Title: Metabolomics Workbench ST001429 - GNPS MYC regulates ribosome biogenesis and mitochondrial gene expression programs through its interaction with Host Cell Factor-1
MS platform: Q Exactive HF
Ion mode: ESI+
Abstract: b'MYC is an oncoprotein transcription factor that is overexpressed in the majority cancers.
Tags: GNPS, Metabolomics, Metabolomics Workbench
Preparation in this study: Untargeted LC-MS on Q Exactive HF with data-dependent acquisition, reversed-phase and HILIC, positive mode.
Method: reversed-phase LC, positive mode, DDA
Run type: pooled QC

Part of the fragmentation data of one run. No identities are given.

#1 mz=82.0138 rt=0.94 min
**VERY STRONG [>70%]** 71.029
**MEDIUM [10-30%]** 62.024 / 82.014
**WEAK [<10%]** 56.965 / 80.034

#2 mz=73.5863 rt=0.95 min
**VERY STRONG [>70%]** 71.029
**STRONG [30-70%]** 62.024
**MEDIUM [10-30%]** 71.530
**WEAK [<10%]** 62.525 / 72.081

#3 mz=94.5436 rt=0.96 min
**VERY STRONG [>70%]** 71.029
**MEDIUM [10-30%]** 62.024 / 72.028
**WEAK [<10%]** 63.023 / 80.034 / 82.014

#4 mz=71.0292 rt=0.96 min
**VERY STRONG [>70%]** 71.029
**MEDIUM [10-30%]** 62.024
**WEAK [<10%]** 50.517 / 53.019 / 54.034 / 56.965 / 58.998 / 59.521 / 62.525

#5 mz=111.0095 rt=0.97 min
**VERY STRONG [>70%]** 88.004
**STRONG [30-70%]** 69.983 / 83.014 / 87.994 / 101.025
**MEDIUM [10-30%]** 68.982 / 97.010 / 106.004
**WEAK [<10%]** 70.980 / 78.999 / 82.014 / 84.012 / 86.993 / 88.991 / 89.002 / 100.011 / 102.022 / 105.003

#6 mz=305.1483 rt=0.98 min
**VERY STRONG [>70%]** 259.143
**MEDIUM [10-30%]** 122.925 / 185.058 / 257.127
**WEAK [<10%]** 173.033 / 183.043 / 228.101 / 236.905 / 276.901 / 294.912 / 305.148

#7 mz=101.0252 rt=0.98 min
**VERY STRONG [>70%]** 89.002
**STRONG [30-70%]** 59.941
**MEDIUM [10-30%]** 59.931 / 90.001 / 98.007
**WEAK [<10%]** 58.933 / 59.061 / 69.965 / 75.935 / 76.933 / 78.037 / 79.018 / 79.996 / 83.014 / 99.006 / 101.025

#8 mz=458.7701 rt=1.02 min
**VERY STRONG [>70%]** 122.924 / 206.886
**MEDIUM [10-30%]** 290.848
**WEAK [<10%]** 222.989

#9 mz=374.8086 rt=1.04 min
**VERY STRONG [>70%]** 122.925 / 206.886
**MEDIUM [10-30%]** 222.988
**WEAK [<10%]** 196.877 / 206.056 / 207.014 / 207.775 / 212.852 / 228.037 / 290.848 / 346.048

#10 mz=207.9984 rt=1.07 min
**VERY STRONG [>70%]** 72.081
**STRONG [30-70%]** 207.998
**WEAK [<10%]** 86.097 / 148.986 / 189.988

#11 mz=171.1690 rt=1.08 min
**VERY STRONG [>70%]** 171.169
**MEDIUM [10-30%]** 103.039
**WEAK [<10%]** 85.029 / 111.148

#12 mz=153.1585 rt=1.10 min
**VERY STRONG [>70%]** 153.158
**WEAK [<10%]** 69.034

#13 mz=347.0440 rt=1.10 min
**VERY STRONG [>70%]** 222.029
**STRONG [30-70%]** 136.062
**MEDIUM [10-30%]** 162.956
**WEAK [<10%]** 86.097

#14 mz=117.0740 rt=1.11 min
**VERY STRONG [>70%]** 71.069
**STRONG [30-70%]** 117.074
**MEDIUM [10-30%]** 70.065

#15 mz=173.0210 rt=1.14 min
**VERY STRONG [>70%]** 98.984
**MEDIUM [10-30%]** 70.065
**WEAK [<10%]** 57.034 / 75.044 / 131.930 / 149.940

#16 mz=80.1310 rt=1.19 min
**VERY STRONG [>70%]** 62.089
**STRONG [30-70%]** 61.092
**WEAK [<10%]** 58.070 / 60.075 / 60.086 / 61.977

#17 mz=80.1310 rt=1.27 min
**VERY STRONG [>70%]** 62.089
**STRONG [30-70%]** 61.092
**WEAK [<10%]** 58.070 / 60.075 / 71.017

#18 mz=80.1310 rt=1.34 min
**VERY STRONG [>70%]** 62.089
**STRONG [30-70%]** 61.092
**WEAK [<10%]** 58.070 / 60.075

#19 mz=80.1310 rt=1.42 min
**VERY STRONG [>70%]** 62.089
**STRONG [30-70%]** 61.092
**WEAK [<10%]** 60.075

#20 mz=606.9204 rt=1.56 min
**VERY STRONG [>70%]** 136.062
**MEDIUM [10-30%]** 164.057 / 560.913
**WEAK [<10%]** 62.064 / 80.060 / 183.951 / 277.226 / 330.848 / 446.886 / 464.895 / 578.920

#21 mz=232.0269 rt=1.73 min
**VERY STRONG [>70%]** 86.096
**STRONG [30-70%]** 188.037 / 232.027
**MEDIUM [10-30%]** 204.031
**WEAK [<10%]** 106.956

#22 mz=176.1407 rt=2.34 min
**VERY STRONG [>70%]** 128.131
**STRONG [30-70%]** 130.138
**MEDIUM [10-30%]** 127.125 / 129.134 / 176.142
**WEAK [<10%]** 139.093

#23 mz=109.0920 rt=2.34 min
**VERY STRONG [>70%]** 109.092
**MEDIUM [10-30%]** 87.004 / 99.074
**WEAK [<10%]** 51.991 / 57.064 / 68.953 / 100.080

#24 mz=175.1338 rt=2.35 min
**VERY STRONG [>70%]** 129.134
**MEDIUM [10-30%]** 128.130
**WEAK [<10%]** 127.125 / 138.090

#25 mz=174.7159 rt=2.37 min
**VERY STRONG [>70%]** 128.131
**MEDIUM [10-30%]** 127.125 / 129.134
**WEAK [<10%]** 137.087

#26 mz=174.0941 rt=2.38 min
**VERY STRONG [>70%]** 128.131
**MEDIUM [10-30%]** 127.125
**WEAK [<10%]** 137.087

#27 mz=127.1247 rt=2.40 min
**VERY STRONG [>70%]** 127.125
**MEDIUM [10-30%]** 108.086
**WEAK [<10%]** 99.107 / 100.114 / 107.079 / 108.063 / 109.092

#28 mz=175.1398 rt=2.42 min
**VERY STRONG [>70%]** 129.134
**MEDIUM [10-30%]** 128.130 / 175.140
**WEAK [<10%]** 127.125 / 138.090

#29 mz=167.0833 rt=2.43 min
**VERY STRONG [>70%]** 121.084
**MEDIUM [10-30%]** 84.960 / 120.081
**WEAK [<10%]** 132.053

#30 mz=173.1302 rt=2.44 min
**VERY STRONG [>70%]** 127.125 / 128.131
**MEDIUM [10-30%]** 126.119
**WEAK [<10%]** 136.080 / 137.087 / 173.131
